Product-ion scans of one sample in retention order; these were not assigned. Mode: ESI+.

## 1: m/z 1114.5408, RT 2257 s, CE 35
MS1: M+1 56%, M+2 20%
>40%	805.4199 952.3313
10-40%	787.3358 806.4975 934.2904 953.3458 967.3579
<10%	627.4166 769.3903 770.4087 788.3661 810.7863 823.3680 877.4998 878.5479 916.3217 917.3665 931.3988 935.3213 950.4368 968.3640 985.3182 986.4467 1039.3986 1040.6116 1078.4963 1096.3873 1097.2933

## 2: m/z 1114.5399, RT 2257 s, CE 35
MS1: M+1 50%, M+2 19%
>40%	805.3541 952.2942
10-40%	769.4004 787.3214 806.3366 934.2665 953.3120 967.3226
<10%	627.3640 770.3712 788.4031 810.7451 823.2218 824.2904 877.4949 878.4727 916.3582 917.3168 931.4418 935.3329 949.3507 950.2992 968.3207 985.2799 1039.5079 1078.2235 1096.3047 1097.1628

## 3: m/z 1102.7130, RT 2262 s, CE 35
>40%	665.2606 1043.3864
10-40%	485.3041 486.2161 647.3118 666.2709 892.2826 1044.3817 1083.5631 1084.5892
<10%	339.1176 391.2726 504.2000 607.3910 608.3522 609.4195 632.2410 648.3710 667.3674 745.2198 746.3564 834.2092 875.2069 891.3252 893.4387 988.3857 1045.2478 1085.6753

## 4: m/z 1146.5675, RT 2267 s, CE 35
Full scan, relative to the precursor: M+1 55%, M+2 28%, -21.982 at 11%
>40%	837.3889 984.2814
10-40%	819.2229 838.4045 952.3193 966.2599 967.3459 985.3710 999.3508 1101.3599 1114.3085 1115.3771 1128.3184
<10%	787.3825 805.3300 820.3735 855.2806 909.4421 916.3340 934.3413 948.3650 949.2949 953.3674 981.2949 1000.4767 1017.2333 1096.4304 1129.3811

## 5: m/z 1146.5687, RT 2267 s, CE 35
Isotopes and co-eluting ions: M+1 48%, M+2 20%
>40%	837.3424 984.2897
10-40%	805.3413 819.4270 838.5057 952.3833 966.3265 967.3387 985.3224 999.3920 1101.5032 1114.2766 1128.2843
<10%	739.3149 787.4157 820.5621 855.3601 856.3234 868.3528 909.3514 934.3984 948.4091 953.3181 981.3711 1000.3435 1017.2806 1115.2770 1129.3649

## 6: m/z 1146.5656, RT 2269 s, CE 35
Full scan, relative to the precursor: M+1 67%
>40%	837.3820 984.3337
10-40%	805.3955 819.2776 838.3552 855.2892 952.3641 966.3403 967.3402 985.4503 999.4551 1101.5735 1114.3798 1128.3575
<10%	787.2188 788.4821 806.2753 820.4640 909.4131 934.5264 948.3207 949.4829 953.5031 982.3611 1000.5403 1087.2086 1115.3892 1129.4641

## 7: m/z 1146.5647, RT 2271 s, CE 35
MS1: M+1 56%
>40%	837.3875 984.3202
10-40%	805.3468 819.3026 838.5206 952.3779 966.3373 967.3566 985.3503 999.3395 1101.4523 1114.3109 1128.3629
<10%	739.3260 787.3828 806.3995 820.4614 855.2881 909.4341 934.3099 948.3752 949.3846 953.3274 982.4016 1000.4449 1017.4418 1115.2717 1129.2493

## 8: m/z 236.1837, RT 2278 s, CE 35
>40%	86.1876
<10%	87.1522

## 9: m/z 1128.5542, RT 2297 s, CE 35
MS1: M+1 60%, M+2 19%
>40%	966.3055 1067.6735
10-40%	819.3790 820.3990 967.3585 1066.9553 1068.6381 1107.6652
<10%	769.5092 787.3821 788.4364 837.4559 838.4753 891.4640 916.2307 948.4446 949.4861 981.3118 982.4449 996.6528 997.5876 999.5305 1039.7078 1053.5409 1066.0532 1069.6298 1097.6489 1108.6736

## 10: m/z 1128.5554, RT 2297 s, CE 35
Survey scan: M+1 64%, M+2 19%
>40%	819.3523 966.3087 967.4204
10-40%	820.3728 981.3427 1067.6077 1068.6079
<10%	769.3854 787.3315 788.4638 837.3051 838.4700 891.4382 892.5496 916.4167 917.4628 948.3373 949.4624 982.4141 997.6121 999.2778 1053.3733 1066.4993 1069.6561 1078.4072 1107.6096 1108.6758 1109.7850

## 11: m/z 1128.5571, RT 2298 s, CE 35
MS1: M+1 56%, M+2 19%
>40%	819.3871 966.3160
10-40%	820.5117 967.3583 981.3361 1067.6500 1068.6813
<10%	769.5095 770.4249 787.3280 788.4342 837.3287 838.3914 891.3556 892.3252 916.3337 917.4059 948.3926 949.3495 982.3666 996.3523 999.2926 1053.4967 1066.4476 1069.6643 1107.5917 1108.6790 1110.1036

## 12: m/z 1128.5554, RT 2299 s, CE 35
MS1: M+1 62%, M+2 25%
>40%	819.4293 966.3567 967.4515
10-40%	820.3887 981.3566 1067.6139 1068.5964
<10%	769.3566 787.3064 788.4449 837.3466 838.4481 891.5138 892.5516 916.3453 917.2487 948.4261 949.3323 982.3900 996.5580 999.3132 1000.2926 1053.4257 1066.6887 1069.6637 1078.2828 1107.6500 1108.7085

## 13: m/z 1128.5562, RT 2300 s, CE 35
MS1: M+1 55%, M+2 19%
>40%	819.3826 966.3351 967.3875
10-40%	820.3816 981.3131 1068.6211
<10%	769.3767 787.3313 788.3902 835.3309 837.2893 838.6763 891.4675 892.5128 916.3407 917.4301 948.3640 949.3673 982.4532 999.0385 1053.3425 1054.5725 1066.9841 1067.8073 1069.5272 1078.5177 1108.5555 1109.7213

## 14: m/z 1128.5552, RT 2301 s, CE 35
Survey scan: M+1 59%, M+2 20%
>40%	819.3328 966.2980 967.3215
10-40%	820.3711 981.3071 1068.6667
<10%	716.2642 769.3026 787.5088 788.4329 837.3728 838.3308 891.5164 892.5007 916.3704 917.3879 948.4531 949.3285 982.4521 999.1685 1053.4811 1054.5199 1066.6143 1067.6809 1069.7938 1078.2629 1108.6505 1110.2242

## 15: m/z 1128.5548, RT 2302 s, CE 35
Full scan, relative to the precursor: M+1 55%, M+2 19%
>40%	819.3604 966.3059
10-40%	820.3772 967.3448 981.3367 1067.6962 1068.6594
<10%	769.3192 787.3830 788.3955 837.3785 838.5159 891.4410 892.5494 916.3075 917.4275 948.3441 949.3845 982.4263 997.5707 999.3591 1053.3578 1054.5344 1066.8143 1069.5479 1078.3153 1107.7783 1108.6372

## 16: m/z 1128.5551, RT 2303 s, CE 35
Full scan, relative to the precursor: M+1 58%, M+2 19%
>40%	819.3528 966.3317
10-40%	820.3733 967.3545 981.3335 1067.6459 1068.6031
<10%	716.4459 769.4579 787.3093 788.4680 801.2559 837.3455 838.3086 891.4869 892.4954 916.2389 917.4611 948.4382 949.4050 982.4569 999.3079 1053.4648 1066.7777 1069.7858 1078.4207 1107.7501 1108.6638

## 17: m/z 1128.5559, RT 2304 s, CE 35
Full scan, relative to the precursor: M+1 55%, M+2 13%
>40%	819.3746 966.3613 967.4203
10-40%	820.4270 981.3602 1068.6603
<10%	769.5044 787.3936 788.5463 837.3553 838.3691 853.2996 891.3718 892.5233 916.2598 917.4204 931.5027 948.3905 949.4652 982.3685 997.7723 999.4244 1053.3153 1067.7750 1069.7937 1078.3108 1108.6907 1109.8492

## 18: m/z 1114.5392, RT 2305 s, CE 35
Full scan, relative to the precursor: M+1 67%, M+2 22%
>40%	952.3318
10-40%	787.3549 805.4087 806.3639 934.3381 953.4315
<10%	627.4657 769.4821 770.5258 788.3995 823.3328 824.4490 835.2328 877.4165 878.4581 916.3287 917.4471 935.3696 949.3303 967.2893 968.4298 985.3123 1039.4049 1040.3809 1078.3583 1079.3770 1096.2500 1097.3190

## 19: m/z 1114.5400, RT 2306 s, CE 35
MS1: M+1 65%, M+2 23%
>40%	805.3773 952.3451
10-40%	787.3804 806.4338 953.3005
<10%	627.4452 685.2833 769.3541 770.4003 788.3254 823.3398 824.2827 835.3419 877.4332 878.4454 916.3523 917.4387 934.3051 935.4115 949.2542 967.2811 968.3855 985.3044 986.3461 1039.3652 1040.4213 1078.2439 1096.4336

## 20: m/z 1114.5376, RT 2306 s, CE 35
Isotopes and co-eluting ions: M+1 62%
>40%	805.3820 952.2939
10-40%	806.3475 953.4285
<10%	627.3474 769.3630 770.5110 787.3912 788.3701 823.3146 824.4067 877.4551 878.5149 898.4861 916.3447 917.5493 934.3317 935.4772 949.3916 967.2346 968.2598 985.2842 986.5663 1039.4817 1040.4446 1078.2839 1096.3381 1097.4456

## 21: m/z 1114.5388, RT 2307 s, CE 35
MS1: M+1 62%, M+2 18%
>40%	805.3584 952.3342
10-40%	787.3944 806.3525 953.3956
<10%	627.5928 769.3480 770.5293 788.4599 823.2195 824.2483 877.4713 878.4805 916.3158 917.3821 934.3553 935.4099 967.3147 968.3003 985.2905 1039.3383 1040.4674 1078.3563 1096.3496 1097.2994

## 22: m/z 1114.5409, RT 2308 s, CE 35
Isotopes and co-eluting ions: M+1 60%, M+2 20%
>40%	805.3364 952.3710 953.4335
10-40%	787.3707 806.3937
<10%	769.3706 770.3848 788.3821 823.2899 824.3774 877.3903 878.4604 916.2889 917.3806 934.4073 935.4044 967.3184 968.3901 985.2546 986.4313 1039.3715 1060.2958 1078.2512 1079.2609 1096.2775 1097.2157

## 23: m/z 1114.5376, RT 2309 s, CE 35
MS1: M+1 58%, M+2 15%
>40%	805.3568 952.3416 953.3832
10-40%	806.4332
<10%	627.4036 769.4913 770.3770 787.2993 788.3975 823.2738 824.3673 877.3751 878.5591 898.5359 916.3127 917.4161 934.3328 935.4083 967.3567 968.4445 985.3889 986.3650 1039.3801 1078.2001 1079.3196 1096.3873 1097.2319

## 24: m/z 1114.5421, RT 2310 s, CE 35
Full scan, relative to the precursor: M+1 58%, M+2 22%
>40%	805.3226 952.2888 953.3668
10-40%	806.3983
<10%	627.3779 689.3712 769.4965 770.5468 787.2754 788.3414 823.3407 853.2878 877.4098 878.4801 916.3408 917.4764 934.3021 935.3014 949.3054 950.1260 967.2594 968.3452 985.3091 1039.3317 1040.5164 1060.4993 1078.2861 1096.3314

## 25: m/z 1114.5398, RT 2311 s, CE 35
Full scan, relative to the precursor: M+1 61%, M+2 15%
>40%	952.3013
10-40%	805.3781 806.4272 953.4247
<10%	627.5367 685.4717 769.3312 770.3372 787.3862 788.3901 810.6512 823.4049 835.2218 877.4929 878.4200 916.3342 917.5704 934.3798 935.5127 950.5188 967.2529 968.3131 985.3137 1039.3406 1040.3948 1078.5452 1096.2993 1097.5120

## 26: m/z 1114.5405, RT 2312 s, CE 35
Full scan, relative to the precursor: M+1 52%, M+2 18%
>40%	805.3800 952.3044
10-40%	806.3934 953.3430
<10%	769.4786 787.2579 788.3726 810.3517 823.2789 824.4294 853.4628 877.3914 878.4750 916.3540 917.3472 934.4327 935.3998 967.2814 968.4249 985.4213 1039.4371 1040.4636 1054.7192 1078.1887 1079.2789 1094.5823 1096.4741 1097.5358

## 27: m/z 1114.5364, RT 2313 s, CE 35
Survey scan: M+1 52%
>40%	805.3746 952.3174
10-40%	806.4532 953.3302
<10%	685.3590 769.3928 787.3014 788.4984 810.4218 823.3219 824.3042 853.3528 877.4222 878.4747 898.4319 916.2980 917.4369 934.3365 935.3783 949.4169 950.4397 967.3197 968.4266 985.3413 1039.2900 1054.4668 1078.2728 1096.4884

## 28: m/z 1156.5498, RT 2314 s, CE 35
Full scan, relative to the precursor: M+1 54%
>40%	847.3715 994.3218 995.4375
10-40%	848.4147 1009.3595
<10%	769.5485 770.3658 787.3883 788.4586 810.5861 829.4720 846.2360 865.2684 866.4611 916.3949 917.4933 919.3658 920.4797 958.5104 959.3861 976.3502 977.3966 1010.4218 1027.2008 1028.4342 1081.4026 1097.6134

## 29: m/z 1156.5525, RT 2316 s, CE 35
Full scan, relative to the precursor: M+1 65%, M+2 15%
>40%	847.3258 994.3551 995.3245
10-40%	848.4469 1009.2385
<10%	609.1567 610.2102 744.4185 769.3820 787.3519 788.3621 829.3365 865.3242 866.2863 913.2473 916.3456 917.3463 919.4467 920.5341 958.4556 959.5015 976.3806 977.5013 1010.3658 1027.3030 1081.5012 1082.4907 1097.6686

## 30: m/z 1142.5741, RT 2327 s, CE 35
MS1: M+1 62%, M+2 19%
>40%	833.4258 980.3309 981.4092
10-40%	815.3695 834.3837 962.3433 995.3728 1081.6157 1082.5587 1121.6143
<10%	797.4618 816.4486 851.4061 863.4135 905.4581 944.3746 945.4960 963.4125 996.4504 1013.4818 1067.4750 1083.5696 1084.5914 1106.2998 1122.6110 1123.6727 1124.4731 1125.4774

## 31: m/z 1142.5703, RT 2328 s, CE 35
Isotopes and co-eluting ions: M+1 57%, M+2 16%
>40%	833.3879 980.3243 981.3652
10-40%	834.4540 944.3182 962.3934 995.2866 1081.6073 1082.6321
<10%	797.4567 798.4497 815.3594 816.2753 851.2491 881.2915 905.4403 906.4369 945.4794 963.5048 996.4321 1013.2402 1067.4579 1083.5923 1084.7271 1121.5621 1122.5563 1123.8239 1124.7043

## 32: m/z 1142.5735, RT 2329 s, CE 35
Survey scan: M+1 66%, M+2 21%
>40%	833.3322 980.3286 981.4680
10-40%	815.4132 834.4011 962.3708 995.3203 1082.6232
<10%	655.5246 797.4328 816.4524 851.3669 852.4004 905.3905 906.5535 944.3676 945.4276 963.4525 996.2814 1013.2408 1067.3547 1081.6205 1083.6591 1084.5925 1106.4004 1122.5575 1123.5833 1124.3881

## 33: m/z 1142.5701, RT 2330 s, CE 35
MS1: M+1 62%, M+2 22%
>40%	833.3817 980.3488
10-40%	815.3748 834.5336 981.3604 995.2878 1081.5969 1082.5681
<10%	655.3212 797.4615 798.5483 816.5128 851.2778 905.4768 944.3265 945.4268 962.3442 963.3762 996.4154 1013.4030 1067.4319 1083.5905 1106.1987 1121.6897 1122.6608 1123.7960 1124.7347 1125.5905

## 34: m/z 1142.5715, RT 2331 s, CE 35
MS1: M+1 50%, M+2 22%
>40%	980.3561
10-40%	815.3639 833.4098 834.4004 962.3801 981.3610 1082.6134
<10%	655.4292 797.4816 816.4987 851.3176 852.2655 905.3989 906.4353 944.3126 945.4680 963.4800 977.4220 995.3065 996.3878 1012.9893 1014.1799 1067.3970 1081.6198 1083.6282 1122.6926 1123.8280 1124.7340

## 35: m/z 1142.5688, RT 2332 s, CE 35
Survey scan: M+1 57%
>40%	833.3932 980.3773 981.4768
10-40%	815.4414 834.3929 962.3990 1082.5889
<10%	797.4069 798.4282 816.5571 851.2606 852.3434 905.4320 906.4030 944.3452 945.4377 963.5026 995.3558 996.2908 1012.9025 1068.4819 1081.5165 1083.6102 1084.6171 1106.1324 1122.5797 1123.6569 1124.4365

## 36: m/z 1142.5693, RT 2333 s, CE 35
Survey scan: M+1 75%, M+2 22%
>40%	833.4288 980.3702 981.4441
10-40%	834.3827 962.3766 1082.6090
<10%	655.3136 797.3412 798.4722 815.3184 816.4926 851.2111 905.4265 906.3726 944.4001 945.5199 963.4832 995.2665 996.3630 1013.5763 1067.3226 1081.5699 1083.6866 1084.6112 1107.2506 1122.7054 1123.6670 1124.6179

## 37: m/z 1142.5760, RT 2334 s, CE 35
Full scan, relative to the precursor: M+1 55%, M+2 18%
>40%	833.3243 980.3020 981.4305
10-40%	815.3861 834.4305 962.4111 995.2972 1082.6385 1122.5973
<10%	797.5090 798.4902 816.5265 851.3832 852.3815 905.4540 944.2943 945.3687 959.4596 963.3060 977.3794 996.4186 1081.8136 1083.6029 1084.5758 1121.8185 1123.8054 1124.5211 1125.3270

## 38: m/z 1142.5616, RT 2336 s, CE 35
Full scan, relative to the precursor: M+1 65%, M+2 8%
>40%	833.3939 980.3883 981.3546
10-40%	797.4137 815.3618 834.4336 962.3243 995.3417 1081.5729 1082.5792 1083.5739 1121.6018 1122.5780
<10%	655.3688 798.4803 816.4547 851.2515 905.4786 906.5879 944.3209 945.4563 963.3922 996.4478 1013.4530 1084.5729 1123.6581 1124.5178 1125.4760

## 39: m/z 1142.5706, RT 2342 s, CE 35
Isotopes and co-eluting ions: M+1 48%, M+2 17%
>40%	833.3529 980.3611 981.3434
10-40%	815.4061 834.4646 962.3776 1081.6096 1082.5950 1083.6089 1122.6913
<10%	797.4130 798.4110 816.5067 851.3209 852.4319 905.4635 906.5498 944.3562 945.3800 963.4879 995.2993 996.3123 1013.4010 1067.5093 1084.6162 1121.5903 1123.7354 1124.4546

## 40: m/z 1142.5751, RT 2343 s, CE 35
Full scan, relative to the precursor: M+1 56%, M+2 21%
>40%	833.3861 980.3761
10-40%	815.3928 834.3749 962.3983 981.3529 1082.6051
<10%	797.4416 798.4927 816.3846 851.2972 852.4230 905.4872 944.3574 945.3204 963.4730 979.7758 995.2952 996.3153 1013.6819 1067.4409 1081.5469 1083.5416 1084.5797 1106.3685 1122.5513 1123.5547 1124.4586

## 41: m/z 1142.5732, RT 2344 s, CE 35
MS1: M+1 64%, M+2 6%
>40%	833.3990 980.3845 981.3894
10-40%	815.3435 834.5319 962.3290 995.4193 1082.5986
<10%	797.4437 798.4805 816.5336 851.2573 905.5199 906.4509 944.3215 945.3888 963.4103 996.4036 1013.1874 1067.3049 1081.5924 1083.5995 1084.6533 1106.2893 1121.5703 1122.6082 1123.7485 1124.5305

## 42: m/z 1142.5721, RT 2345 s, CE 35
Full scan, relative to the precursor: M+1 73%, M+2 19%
>40%	833.3497 980.3672 981.3729
10-40%	815.3463 834.5343 1081.8157 1082.6575
<10%	797.4287 798.5498 816.3334 851.4049 905.4932 906.5740 944.4309 945.4697 962.4482 963.3685 995.3713 996.4309 1013.1843 1083.6121 1084.5872 1106.4286 1121.8591 1122.6648 1123.7104 1124.4125 1125.3817

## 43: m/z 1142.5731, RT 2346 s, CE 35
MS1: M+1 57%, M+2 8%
>40%	833.4224 980.3500
10-40%	815.4204 834.4807 981.3717 1082.6677
<10%	797.4995 798.4324 816.5072 851.3734 852.4020 905.4462 944.3759 945.3313 962.3997 963.4436 995.2843 996.2817 1013.4227 1067.4253 1081.8711 1083.6462 1084.6344 1106.3640 1122.6700 1123.7157 1124.6211 1125.5402

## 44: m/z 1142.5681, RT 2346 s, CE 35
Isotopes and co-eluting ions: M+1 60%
>40%	980.3525
10-40%	833.3645 834.3656 962.3153 981.4271 1082.5911
<10%	797.3987 798.4880 815.4365 816.5551 851.3085 905.4996 906.4153 944.3143 945.3483 963.3995 995.3350 996.3707 1013.4374 1067.3290 1068.5784 1081.8458 1083.5712 1084.5271 1106.3729 1122.5587 1123.6300 1124.4893

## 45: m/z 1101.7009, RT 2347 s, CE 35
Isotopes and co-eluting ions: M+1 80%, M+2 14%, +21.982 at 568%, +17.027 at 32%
>40%	665.2645
10-40%	485.2964 647.2562 666.3315 1043.4827 1083.5701 1084.5823
<10%	339.3091 391.3607 486.4153 504.3547 514.3340 536.2991 598.3933 607.2582 632.4013 648.2287 745.3726 821.5610 834.4899 859.3711 891.4017 892.3013 893.4352 938.3616 970.4293 1044.6016 1082.3530

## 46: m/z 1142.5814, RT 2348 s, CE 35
>40%	833.3629 980.4017
10-40%	815.4089 834.4363 981.5129 995.3357 1081.5947 1082.5750 1083.5881 1121.5168 1122.6244
<10%	655.4148 797.5341 798.5115 816.5115 851.4086 905.5751 944.3358 945.2609 962.3411 963.4474 978.3552 996.4431 1013.4221 1067.4860 1084.6775 1123.7721 1124.5695

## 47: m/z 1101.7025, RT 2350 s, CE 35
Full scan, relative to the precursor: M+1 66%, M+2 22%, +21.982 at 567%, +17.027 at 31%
>40%	665.2336
10-40%	485.2479 647.2497 666.3723 892.3168 1043.3912 1083.5356
<10%	339.2179 357.1847 486.1821 504.2164 514.3448 536.3906 598.3232 607.4297 632.3339 648.3093 745.3267 834.2615 859.3710 874.6300 891.3098 938.4027 970.4586 988.5139 1044.5094 1081.3033 1084.5653

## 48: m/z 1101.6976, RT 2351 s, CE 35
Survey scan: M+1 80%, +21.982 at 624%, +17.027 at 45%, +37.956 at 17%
>40%	665.2247
10-40%	485.2740 647.2833 666.2560 892.3838 1043.3827 1083.6139 1084.6467
<10%	339.1317 391.2955 486.1848 504.2203 514.2762 536.2512 598.3239 607.3245 632.4384 648.2924 745.3788 834.3655 859.3107 874.3770 891.3673 937.3583 970.4989 988.5426 1044.5422 1073.4059

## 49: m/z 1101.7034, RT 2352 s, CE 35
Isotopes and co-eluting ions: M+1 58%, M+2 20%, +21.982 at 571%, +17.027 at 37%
>40%	665.2410
10-40%	485.2800 486.1996 647.2961 666.3649 892.2535 1043.5016 1044.5370 1083.4989 1084.5557
<10%	339.3322 487.2644 504.2769 514.2874 536.2825 607.2372 632.4733 648.1496 745.4106 810.8282 821.4318 834.3091 859.2277 891.2568 893.3163 939.4353 971.4856 988.4222

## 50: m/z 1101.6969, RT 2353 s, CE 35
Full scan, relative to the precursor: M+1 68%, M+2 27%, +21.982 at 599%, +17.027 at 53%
>40%	665.2526
10-40%	485.2258 647.2758 666.3286 892.3110 1043.4200 1083.6930
<10%	339.1748 357.2057 391.2867 486.2374 504.1970 514.3759 536.2742 607.2631 632.3729 648.2383 745.3875 834.3171 859.4069 874.5752 891.2562 938.0283 988.4744 1044.5134 1081.4706 1083.0591 1084.6831

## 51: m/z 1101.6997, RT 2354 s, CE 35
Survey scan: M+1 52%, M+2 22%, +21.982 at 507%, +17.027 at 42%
>40%	665.2388
10-40%	485.2310 647.2726 648.3551 666.3622 892.5814 1043.4333 1083.5090 1084.6206
<10%	339.1759 357.3114 486.2458 504.3299 536.2419 598.3056 607.2709 632.3970 637.3007 811.0646 834.3126 859.3158 891.2445 893.6781 938.2642 970.4332 971.3658 1044.4435 1081.5571

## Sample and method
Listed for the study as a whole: Arabidopsis thaliana, blank sample
Mass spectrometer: LTQ-FT (Thermo Fisher Scientific)
Sample: tissue: leaf; genotype: wild-type; organism: Arabidopsis thaliana; ecotype: Col-0
Title: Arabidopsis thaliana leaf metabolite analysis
